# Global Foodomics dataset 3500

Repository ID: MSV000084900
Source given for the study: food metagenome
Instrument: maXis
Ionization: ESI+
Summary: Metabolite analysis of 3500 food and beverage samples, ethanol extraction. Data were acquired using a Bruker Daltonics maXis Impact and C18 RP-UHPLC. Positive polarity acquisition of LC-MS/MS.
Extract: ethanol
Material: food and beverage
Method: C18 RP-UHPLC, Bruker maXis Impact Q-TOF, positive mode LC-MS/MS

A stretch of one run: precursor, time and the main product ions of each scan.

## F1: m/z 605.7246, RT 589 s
mz abundance
605.7246 100
447.2840 11
203.0518 8
117.0893 8
389.2463 8
505.3295 8
563.3702 6
551.3310 5
365.1014 5
493.2956 4
313.1908 4
432.2653 4
175.1298 3
435.2522 3
403.2417 3
133.0833 3
537.3177 3
331.2030 3
565.3421 3
371.2370 2
363.1861 2
377.2082 2
319.1689 2
375.2265 2
433.2710 2
409.2594 2
380.2426 2
108.0826 2

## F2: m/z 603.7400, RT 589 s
mz abundance
447.2862 100
389.2449 99
203.0521 92
505.3235 91
117.0889 87
133.0840 87
551.3322 76
377.2082 74
563.3671 64
331.2039 62
365.1014 54
493.2845 46
115.0730 44
233.1686 43
403.2386 42
175.1313 42
319.1649 41
435.2478 38
313.1978 37
157.1209 34
461.2798 34
381.2317 32
186.1245 31
89.0573 30
371.2286 30
432.2667 29
574.3737 28
157.1018 27

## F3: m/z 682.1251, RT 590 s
mz abundance
664.6129 100
280.2582 47
262.2493 40
665.6158 40
203.0492 38
679.6709 36
117.0878 35
298.2672 32
646.6024 26
133.0837 25
175.1297 20
463.2804 17
505.3128 17
263.2458 17
419.2550 16
549.3491 16
651.4169 16
679.9285 16
115.0708 15
535.3286 14
87.0437 14
680.1724 14
653.4051 13
99.0792 13
89.0580 12
151.0866 12
579.3549 11
157.1203 11

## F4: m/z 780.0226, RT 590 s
mz abundance
780.0201 100
184.0700 52
776.4956 18
776.8318 18
777.1614 9
776.1568 7
447.2841 6
175.1293 5
491.3084 5
679.4481 5
563.3660 4
389.2447 4
505.3266 4
117.0895 4
203.0519 4
549.3511 4
433.2692 4
665.4327 4
146.9793 3
621.4075 3
375.2295 3
721.4727 3
607.3905 3
777.4960 3
157.1207 3
723.4720 2
601.4341 2
737.4871 2

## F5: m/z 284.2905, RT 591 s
mz abundance
201.0524 100
284.2924 29
135.0411 20
171.0405 20
115.0524 20
143.0457 12
202.0548 5

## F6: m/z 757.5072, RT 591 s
mz abundance
757.5060 100
184.0703 72
505.3264 8
447.2864 7
621.4096 6
563.3671 6
389.2448 5
117.0899 5
175.1306 5
679.4465 4
186.1216 4
185.0731 3
737.4890 3
233.1705 3
157.1185 2
680.4536 2

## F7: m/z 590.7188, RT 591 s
mz abundance
590.7156 100
447.2890 9
117.0895 7
505.3283 6
389.2501 6
563.3691 5
449.2706 4
175.1314 4
391.2237 4
588.3704 4
507.3083 3
468.2919 3
133.0854 3
439.2747 3
588.1245 3
333.1857 3
157.1215 3
491.3135 3
497.3142 2
233.1724 2
429.2703 2
375.2301 2
565.3470 2
448.2949 2
108.0861 2
203.0508 2
371.2390 2
588.6213 2

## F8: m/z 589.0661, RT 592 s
mz abundance
447.2857 100
563.3702 72
117.0892 70
389.2430 58
505.3278 50
565.3452 50
449.2716 44
331.2052 35
99.0782 34
381.2324 31
177.1084 30
439.2736 30
371.2352 29
410.2495 28
497.3210 28
175.1309 26
507.3049 26
333.1814 25
391.2228 24
506.3249 23
558.0117 23
549.3480 23
319.1695 23
448.2820 23
133.0834 22
115.0735 22
526.3297 22
313.1967 22

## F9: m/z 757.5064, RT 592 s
mz abundance
757.5058 100
184.0705 50
447.2876 8
505.3267 7
563.3673 7
389.2452 6
621.4105 5
679.4514 5
175.1318 5
117.0889 4
186.1220 4
737.4935 3
185.0751 2
331.2055 2
157.1179 2
564.3705 2
157.1012 2
506.3319 2
233.1698 2
313.1948 2
680.4565 2
448.2910 2
215.1450 2
622.4133 2
115.0732 2

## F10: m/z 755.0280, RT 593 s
mz abundance
184.0704 100
117.0896 19
389.2445 19
447.2860 18
563.3689 18
505.3264 16
621.4086 14
175.1304 12
679.4503 11
233.1707 9
186.1210 9
737.4911 7
157.1198 7
157.1017 6
448.2908 5
185.0748 5
680.4564 5
313.1944 5
115.0736 5
99.0784 5
108.0844 5
331.2047 4
215.1416 4
506.3293 4
622.4103 4
371.2354 4
390.2495 4
738.4922 3

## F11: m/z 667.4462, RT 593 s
mz abundance
622.0201 100
117.0898 91
233.1693 63
621.4092 62
447.2833 60
133.0832 60
505.3283 55
393.2058 45
389.2434 43
175.1307 40
177.1091 38
451.2413 35
157.1192 35
563.3643 34
549.3462 32
623.0205 32
625.3675 31
375.2343 30
491.3126 29
419.2584 28
433.2745 28
665.4200 28
440.2651 28
607.3987 28
411.2414 26
509.2838 26
115.0721 25
99.0800 24

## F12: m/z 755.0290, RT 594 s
mz abundance
184.0708 100
447.2877 21
505.3289 15
621.4095 15
563.3646 15
117.0885 14
389.2433 12
175.1309 11
679.4498 9
157.1188 7
737.4915 6
233.1710 6
448.2896 5
331.2051 5
215.1427 5
186.1220 5
506.3309 4
99.0798 4
115.0734 4
680.4550 4
622.4091 4
371.2343 4
390.2552 3
564.3710 3
